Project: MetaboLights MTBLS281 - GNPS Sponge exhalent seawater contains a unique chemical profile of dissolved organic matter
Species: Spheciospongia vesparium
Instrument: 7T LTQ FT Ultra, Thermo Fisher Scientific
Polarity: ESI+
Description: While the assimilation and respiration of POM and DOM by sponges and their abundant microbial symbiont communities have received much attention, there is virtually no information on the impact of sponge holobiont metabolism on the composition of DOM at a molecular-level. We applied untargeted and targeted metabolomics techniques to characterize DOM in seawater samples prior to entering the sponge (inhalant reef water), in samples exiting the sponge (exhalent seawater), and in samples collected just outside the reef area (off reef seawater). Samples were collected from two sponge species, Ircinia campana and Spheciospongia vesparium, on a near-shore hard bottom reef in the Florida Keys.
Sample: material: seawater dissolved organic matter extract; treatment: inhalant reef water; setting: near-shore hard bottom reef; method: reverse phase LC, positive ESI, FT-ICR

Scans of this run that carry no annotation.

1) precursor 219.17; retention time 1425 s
123.0710/80
135.0061/88
161.1483/100
163.0374/394
173.0699/91
177.1400/220
191.2112/96
201.0673/359
202.1133/179
203.1105/999

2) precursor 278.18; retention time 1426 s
219.1503/173
235.1803/203
236.0639/999
260.0065/219

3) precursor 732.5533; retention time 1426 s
443.3408/370
476.3238/815
502.3193/277
544.4024/315
609.7410/326
620.3860/416
678.4672/311
685.7532/288
714.5185/999
715.2648/681

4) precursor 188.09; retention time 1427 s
84.0359/86
110.1391/96
126.0230/684
128.1300/138
142.1152/103
146.1749/121
146.9481/93
159.1786/114
160.0944/85
170.1210/999

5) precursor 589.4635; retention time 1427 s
399.2579/330
448.4270/227
459.4632/221
515.3674/230
545.2512/337
546.1415/274
553.5791/334
570.5335/309
571.1073/999
572.0329/744

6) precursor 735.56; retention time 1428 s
494.0742/883
563.0200/473
608.7332/365
667.0314/605
668.0053/668
674.0034/533
675.4752/571
699.0219/654
716.9152/999
717.6761/517

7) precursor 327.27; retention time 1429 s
213.0611/67
215.0331/83
227.1686/103
253.0725/117
281.1216/181
291.1337/125
294.9674/73
299.3442/125
309.0827/999
310.0925/89

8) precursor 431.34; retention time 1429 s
261.0037/52
371.2080/49
372.9380/45
385.2429/59
387.1331/53
388.4277/74
398.8090/46
413.1493/999
413.9836/179

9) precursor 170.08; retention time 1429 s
109.9853/159
111.0645/170
123.9378/123
127.9625/461
128.8411/52
137.9833/54
142.0641/52
152.0547/999
152.8828/57

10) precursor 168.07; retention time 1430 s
109.0065/105
123.9834/262
125.0619/91
126.0300/999
126.9370/129
136.0557/82
138.0604/378
140.0011/244
150.0034/457
150.9942/106

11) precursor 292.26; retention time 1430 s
219.1904/999
246.1265/62
247.2364/46
265.1958/41
274.2040/219
275.1657/145

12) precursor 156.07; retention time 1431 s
73.0857/62
95.8934/88
109.9623/313
111.0864/46
112.1217/47
112.9851/42
113.9383/814
128.0509/52
137.8979/999
138.9834/49

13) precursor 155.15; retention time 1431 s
59.0057/47
72.9709/999
95.0887/80
99.0493/47
109.0741/109
113.0108/116
113.8406/579
126.8965/165
136.9161/303
137.9461/133

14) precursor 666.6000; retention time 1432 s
305.2720/307
376.2180/237
406.1574/273
474.3712/242
488.3510/228
535.4073/242
580.6617/227
622.8964/336
648.0245/999
649.0147/399

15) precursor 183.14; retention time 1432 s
104.8599/133
123.0940/89
137.0263/124
139.0938/87
140.9228/90
141.8895/627
154.9749/468
165.0825/999
165.9945/139
183.1403/394

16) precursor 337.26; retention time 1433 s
161.0942/66
205.0595/76
277.1053/123
291.1760/340
295.0157/127
301.0273/81
309.1864/171
319.1177/999
320.1980/155
321.1030/81

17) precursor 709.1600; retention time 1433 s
427.3685/194
497.4187/172
533.2430/212
549.2256/247
592.4703/228
628.9301/533
649.3143/905
663.1464/252
690.6214/486
691.1286/999

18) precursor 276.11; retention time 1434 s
186.0865/110
190.1863/91
191.1455/119
206.1980/82
219.0434/80
234.1665/107
246.3060/115
248.2212/134
258.0318/999
259.0488/235

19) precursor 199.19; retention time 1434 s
82.9491/241
97.0110/271
97.9609/172
106.9397/181
108.0369/174
111.1453/181
153.1026/180
171.2229/260
181.0664/999
183.9641/168

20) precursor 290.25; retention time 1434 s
92.9516/75
95.0231/151
120.9950/430
134.9904/460
175.0754/275
177.1359/999
203.1043/49
244.1651/62
272.1346/271
273.1401/53

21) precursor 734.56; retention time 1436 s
293.2647/336
427.1598/269
551.2263/306
654.3812/459
665.6705/203
675.3116/224
677.0638/331
689.4805/325
691.2258/393
716.1788/999

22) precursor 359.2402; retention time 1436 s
233.1859/75
288.2605/73
300.2445/94
315.3586/68
317.0344/70
318.2258/67
323.0553/105
330.3557/107
341.2134/999
342.1805/181

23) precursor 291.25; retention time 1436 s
95.0274/144
120.9875/433
122.0669/223
135.0166/356
175.1400/230
177.1260/859
178.1309/913
245.1847/191
273.0415/999
274.0666/399

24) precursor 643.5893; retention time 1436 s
516.2747/466
542.9817/407
562.7779/875
564.1991/356
569.1084/778
581.1303/913
606.9232/870
624.0000/362
625.0046/999
626.4612/562

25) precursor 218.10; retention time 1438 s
125.9925/373
138.0590/111
161.9988/171
167.9910/999
175.1256/96
176.0648/180
177.1221/192
186.0359/354
190.1247/215
199.9633/821

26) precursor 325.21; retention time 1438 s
213.1631/56
241.2285/82
268.1939/394
269.1282/999
279.1864/71
284.2225/66
293.0112/72
296.0934/47
297.2298/68
307.1490/668

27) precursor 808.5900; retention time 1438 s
377.9559/414
530.9152/414
549.9542/646
718.8233/411
763.8947/800
771.8862/649
776.0605/912
781.3661/503
790.1918/576
790.9748/999

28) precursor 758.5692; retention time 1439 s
258.1803/180
432.0979/180
546.8388/359
591.2388/165
639.1381/160
702.4713/330
714.4471/435
740.2457/999
741.2257/247
750.2542/185

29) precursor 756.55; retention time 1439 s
530.3024/695
659.1317/642
675.4286/332
683.2478/312
697.5099/700
725.0981/336
728.6559/441
738.2714/999
739.1846/553
748.2096/552

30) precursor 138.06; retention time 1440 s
69.0436/127
82.0353/47
95.9265/999
108.8927/44
109.9240/213
120.0684/121
120.9359/105

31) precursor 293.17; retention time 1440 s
206.8629/131
219.1222/580
220.2050/450
233.2156/233
247.0996/396
257.1508/121
261.1865/102
265.1291/146
275.0419/999
276.0553/132

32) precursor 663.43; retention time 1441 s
463.3027/999
602.9925/106
618.4149/74
620.1405/94
628.3040/82
632.4814/128
635.3419/78
645.1732/438
646.4587/74
649.2755/115

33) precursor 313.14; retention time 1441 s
91.1005/129
149.1021/455
204.9089/999
254.1396/145
255.1781/143
267.1189/141
271.2216/211
285.1873/143
295.0997/957
296.0853/227

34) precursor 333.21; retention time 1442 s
126.9115/212
189.0998/73
234.2848/162
271.2184/80
277.2000/128
287.1111/166
289.2057/195
301.1538/630
315.0299/999
316.2903/81

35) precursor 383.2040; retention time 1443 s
207.0391/63
267.0578/291
281.0997/151
327.0995/999
365.1437/62

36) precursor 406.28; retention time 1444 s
259.1148/138
286.7847/44
360.3626/51
360.8852/999
388.0585/105
389.3555/44

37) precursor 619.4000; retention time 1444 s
257.2386/17
349.1002/20
375.3565/15
419.1639/166
531.2751/15
564.2033/16
582.8674/19
586.4272/13
601.1077/59
619.4005/999

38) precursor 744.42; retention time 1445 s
383.2208/871
384.1746/999
726.2173/68

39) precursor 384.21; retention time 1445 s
267.0692/141
268.2057/227
281.1045/71
282.1512/110
327.0877/337
328.1508/999
338.1303/61
366.2324/75

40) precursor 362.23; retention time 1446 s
185.0808/68
186.0545/59
258.9534/563
259.9966/999
286.8178/73
287.7393/166
344.1471/158
345.2604/62

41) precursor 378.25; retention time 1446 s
332.0451/86
351.1263/41
359.2898/67
360.1368/229
361.0262/999

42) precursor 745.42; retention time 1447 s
383.3303/999
384.1728/855
385.2466/767
567.2399/132
603.7129/151
663.0895/177
702.3082/125
708.8787/180
727.1016/510
745.4191/496

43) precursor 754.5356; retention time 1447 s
571.4134/160
695.3417/999

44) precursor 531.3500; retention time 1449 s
331.1805/999
403.4146/113
404.3105/88
469.2682/89
473.3260/137
488.2681/124
495.2792/86
512.8864/173
513.4006/304
514.1929/152

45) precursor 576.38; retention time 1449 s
375.1712/321
446.2074/23
513.3805/22
523.3235/24
532.1377/24
532.8784/24
540.2696/23
558.0117/114
559.1737/84
576.3766/999

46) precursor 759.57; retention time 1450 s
432.3366/404
471.5029/582
475.2310/504
631.8137/585
635.9830/444
652.0983/420
701.6304/402
715.4691/435
741.7988/999
751.4565/501

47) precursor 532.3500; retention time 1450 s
288.0882/168
319.2602/268
331.2481/999
332.2844/397
426.2926/279
460.6586/349
487.2232/279
489.2451/172
514.2637/923
515.2862/208

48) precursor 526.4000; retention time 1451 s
227.2702/436
288.9054/64
329.0927/70
365.3391/67
420.5147/64
445.1701/58
455.2044/106
483.2954/113
508.1792/308
509.0863/999

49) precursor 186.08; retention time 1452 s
124.1521/58
125.9792/270
127.0862/107
130.0122/88
138.0643/156
139.9886/49
141.8935/48
144.0415/363
158.1180/67
168.0465/999

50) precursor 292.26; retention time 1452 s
219.1539/999
264.1858/42
274.1287/282
275.1658/87

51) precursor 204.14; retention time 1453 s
122.0716/46
125.9028/814
137.9433/105
144.0668/94
148.1382/44
162.0580/48
167.9771/415
176.1662/45
185.9938/999
189.1199/87

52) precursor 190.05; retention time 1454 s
106.9082/91
134.1432/103
147.0800/199
148.0436/396
148.9807/999
158.1322/120
161.9696/199
172.0714/349
174.1559/115
175.0424/136

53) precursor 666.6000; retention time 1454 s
325.1588/250
455.2682/241
507.2390/299
547.0952/196
604.1810/239
620.2312/223
622.5182/566
630.8218/211
648.1488/830
649.1143/999

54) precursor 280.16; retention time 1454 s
148.9959/315
149.9721/322
204.8366/470
205.9125/999
220.1795/86
235.0986/78
238.1434/52
252.0894/76
262.1985/417
263.0851/56

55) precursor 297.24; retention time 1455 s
238.2427/78
242.2588/51
251.2748/87
253.1956/75
255.1417/103
256.1285/63
261.0786/102
270.0417/69
279.1359/999
280.0890/101

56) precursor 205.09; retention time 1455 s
127.1184/70
148.9822/999
162.9641/62
168.9792/70
177.1487/106
187.0057/261
188.0193/59

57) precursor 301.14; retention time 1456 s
232.8848/146
240.1665/286
241.1667/177
255.2080/300
256.0554/253
256.9420/169
273.0997/246
282.0248/281
283.0984/999
284.1493/372

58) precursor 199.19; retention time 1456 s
82.9345/311
83.9528/141
97.0450/261
98.0301/147
111.1265/168
112.0813/161
125.0583/177
157.0976/313
181.0427/999
181.8817/246

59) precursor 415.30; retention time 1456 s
288.1608/153
356.2382/154
357.1346/129
360.1555/291
372.9083/322
379.2890/127
386.8264/95
396.9086/999
397.4192/433
398.1940/164

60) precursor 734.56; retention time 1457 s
465.2632/469
502.2186/746
551.4881/926
581.1172/801
654.4786/584
691.3315/533
693.1796/414
699.3279/429
716.4800/999
717.1398/998

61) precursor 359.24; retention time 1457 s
251.1006/86
301.1478/179
309.2053/305
313.0233/171
314.1541/80
315.0996/106
323.3003/100
331.3432/91
341.1321/999
342.1930/316

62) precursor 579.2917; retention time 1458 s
201.1026/99
301.1020/999
509.3136/76
518.1085/85
520.2311/103
533.1320/105
551.4308/118
560.3474/162
561.0897/564
562.1429/69

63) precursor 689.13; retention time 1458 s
396.2128/341
505.0563/335
562.7670/525
624.2164/314
627.2883/450
653.9875/383
661.1597/401
670.1808/999
671.2751/939
671.8143/335

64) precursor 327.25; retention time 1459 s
227.1934/73
228.0797/79
239.2950/77
267.1222/88
268.1463/87
270.9788/74
291.1968/145
299.0643/98
309.0336/999
310.1883/269

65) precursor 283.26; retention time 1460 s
135.0969/54
151.1423/63
227.1764/57
238.1048/59
239.1274/77
241.1510/65
247.2342/131
255.0228/139
265.1251/999
266.1285/188

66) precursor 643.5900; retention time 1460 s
202.0980/172
327.0968/268
383.6517/155
538.4314/152
548.2155/167
600.3909/186
606.8304/146
625.1422/999
625.9233/153
626.4783/401

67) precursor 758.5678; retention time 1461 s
378.3031/222
476.1559/213
498.0685/339
639.2649/190
641.3096/291
722.0131/819
726.3840/296
731.9733/174
740.1119/999
741.5191/211

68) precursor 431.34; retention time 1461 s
301.1501/54
304.2999/66
346.2652/52
348.8901/54
369.2013/90
395.1566/80
413.2909/999
414.3854/51

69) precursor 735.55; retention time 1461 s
327.1602/208
414.2828/109
478.1252/107
518.3022/135
523.7449/180
577.3611/395
606.9479/118
691.3330/113
699.1841/216
717.1548/999

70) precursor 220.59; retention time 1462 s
161.8800/125
176.0785/140
177.1279/111
178.2029/240
179.1252/343
192.1148/320
193.1268/211
202.1586/999
203.0579/762
204.1623/304

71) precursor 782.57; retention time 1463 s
254.1724/829
460.3099/464
487.2280/686
526.4010/999
574.2002/564
599.3024/853
632.1960/692
664.2418/575
680.3453/726
722.2626/822

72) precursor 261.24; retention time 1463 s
106.8936/192
201.1559/112
203.1729/211
217.0806/166
218.2036/247
219.0970/336
230.1307/103
233.0439/175
243.0689/999
244.2200/390

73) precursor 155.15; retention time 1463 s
72.9105/999
108.9981/51
126.9949/150
137.0969/472
138.0730/149

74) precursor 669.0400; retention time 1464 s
416.2766/449
560.7637/422
581.7139/441
595.7504/899
604.5426/390
624.4029/999
650.9108/572
651.6591/332
652.3989/654
660.0698/498

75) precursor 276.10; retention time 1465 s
206.1754/94
216.0597/154
230.1185/132
233.2624/99
234.1442/146
240.1345/127
248.1504/192
257.1324/147
258.0286/999
259.1131/195

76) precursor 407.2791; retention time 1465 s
219.1621/161
221.1398/705
247.0725/89
249.2437/112
265.1074/999
347.2817/90
361.1272/748
363.2646/94
379.1496/79
389.2491/495

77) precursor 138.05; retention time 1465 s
68.9762/78
95.0208/195
95.8845/999
96.9472/270
110.0105/291
120.0267/318
120.9577/178

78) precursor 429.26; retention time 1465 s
304.0442/165
312.1453/162
329.2957/152
369.0022/236
371.1982/227
379.2495/321
383.0160/379
393.0651/225
411.0532/999
412.3150/374

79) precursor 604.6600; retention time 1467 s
441.2531/215
506.9459/235
514.0837/733
531.1403/216
541.2731/309
545.5815/258
559.1396/309
575.5165/388
586.1106/999
587.2813/602

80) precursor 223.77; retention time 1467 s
163.0562/355
164.0429/308
164.9946/448
167.1209/202
177.0482/450
178.9720/308
180.9259/177
182.9001/448
205.0006/999
206.0627/980

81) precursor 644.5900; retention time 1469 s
267.2117/382
396.4584/390
508.4987/258
583.1172/278
600.0706/306
601.0874/586
603.3597/270
621.6959/382
625.3055/245
627.0485/999

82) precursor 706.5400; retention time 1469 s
250.9097/530
314.0380/573
339.2282/342
367.1366/258
533.2421/249
544.3011/436
662.1998/635
688.1941/999
689.0043/294
697.2572/250

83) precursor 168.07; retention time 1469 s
95.9185/106
97.9591/168
108.8836/157
123.9015/341
125.9495/999
127.0540/161
138.0326/546
139.9817/226
150.0300/587
150.8947/154

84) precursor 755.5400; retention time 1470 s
550.4540/80
571.3150/85
572.3900/382
695.4011/250
696.4529/999
711.3679/89
711.9429/129
726.2461/110
737.6682/153
740.5016/147

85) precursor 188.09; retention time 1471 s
110.0922/81
125.9519/556
127.9695/294
128.9017/78
137.9556/64
141.9935/130
146.0042/152
159.8286/68
169.9216/999
170.9893/63

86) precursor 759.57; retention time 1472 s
325.2220/571
459.6973/619
604.4510/749
606.9635/707
623.3091/539
676.1232/663
688.2871/451
718.3946/774
741.0474/604
742.0924/999

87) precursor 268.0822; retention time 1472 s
193.9959/361
195.0058/999
210.1065/49
225.0918/44
241.1472/43
251.0465/273

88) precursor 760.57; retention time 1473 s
281.3495/560
411.3392/657
418.3358/422
601.4321/859
628.0978/581
658.7848/450
724.0378/431
741.8743/999
742.4082/994
743.1663/848

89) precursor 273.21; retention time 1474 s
185.0967/58
198.9998/527
217.2557/91
227.2031/51
231.0730/69
241.0804/999
245.2118/52
255.1811/204
256.0183/49
259.1393/100

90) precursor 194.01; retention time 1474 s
135.1155/222
136.0494/372
150.9963/305
152.1426/358
153.1056/229
166.0592/395
174.9789/172
176.0389/999
177.0608/138
179.2064/126

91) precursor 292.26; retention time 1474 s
219.1273/999
248.0700/59
264.1935/73
274.0307/227
275.0668/84

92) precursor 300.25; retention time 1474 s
89.9222/963
226.0795/94
240.1795/235
241.1744/180
256.1416/159
257.9824/145
272.1394/246
279.1855/95
282.0782/999
283.1976/220

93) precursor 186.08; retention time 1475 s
59.9068/56
116.0569/54
126.0010/409
127.0292/132
138.0463/197
139.9683/81
143.9956/201
168.0101/999
170.9856/63

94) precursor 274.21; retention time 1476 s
199.0388/111
200.0647/313
217.9547/115
228.0940/81
232.0761/65
241.0101/88
242.0612/999
256.0414/265
257.0776/66
260.1456/136

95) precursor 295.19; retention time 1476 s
226.8295/93
236.2651/142
251.0090/103
253.0651/116
259.1802/84
263.0296/82
267.2323/84
277.0454/999
278.1608/150
280.0915/180

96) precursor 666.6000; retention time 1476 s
346.8881/234
379.2980/245
561.2266/195
585.7480/244
586.8905/271
621.3218/259
622.4246/280
623.4108/224
648.2346/519
649.1148/999

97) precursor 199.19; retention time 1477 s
83.9602/141
97.0435/179
121.0864/168
122.0911/168
139.1020/260
157.1386/204
167.1727/142
171.1466/260
181.0644/999
182.0816/166

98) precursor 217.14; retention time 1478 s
81.0120/44
157.9342/63
160.8704/43
174.0236/52
174.9045/60
176.0790/65
181.0603/50
189.1017/132
198.9926/999
199.9639/47

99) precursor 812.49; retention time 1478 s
450.9939/82
471.4280/99
615.3909/103
676.2303/50
754.4671/999
769.6145/70
781.8711/43
794.6465/90

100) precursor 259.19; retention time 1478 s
200.1137/68
201.1630/60
213.1424/53
215.1614/90
217.2023/82
218.0612/97
227.2645/56
231.2063/78
241.0490/999
242.2266/67
